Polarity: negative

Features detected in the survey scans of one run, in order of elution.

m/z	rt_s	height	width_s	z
103.927	260	1.2e1	3	-
623.167	261	6.0e1	3	-
518.175	261	2.4e1	2	-
145.930	261	1.1e1	4	-
145.933	261	1.1e1	5	-
901.254	262	1.5e1	4	-
1005.351	262	1.1e1	5	-
762.268	262	6.1e0	4	-
441.285	262	6.6e1	3	-
852.142	262	4.9e1	4	1
943.351	262	4.6e1	3	-
431.102	262	2.2e1	5	-
223.059	262	9.1e0	4	-
519.205	262	7.1e0	3	-
1019.333	263	5.1e0	3	-
523.215	263	3.8e1	6	-
530.112	263	2.6e1	5	-
118.996	263	1.0e1	4	-
1271.499	263	7.1e0	3	-
385.186	264	5.8e1	3	-
524.227	264	1.4e1	4	-
449.152	264	1.3e1	3	-
480.105	264	1.8e1	4	-
959.367	264	1.4e1	3	-
698.205	264	8.4e0	4	-
593.156	265	3.6e1	3	-
190.929	265	1.5e1	3	-
567.067	265	1.0e1	4	-
473.163	265	1.6e1	4	-
162.986	265	1.4e1	5	-
565.043	265	6.3e0	5	-
206.975	266	2.0e1	9	-
103.920	266	9.4e0	10	-
908.280	266	5.1e0	4	-
419.143	267	5.6e1	3	-
620.113	267	2.8e1	2	-
777.262	267	2.2e1	6	-
178.981	267	1.1e1	2	-
329.148	267	4.9e1	4	-
102.950	267	2.5e1	12	-
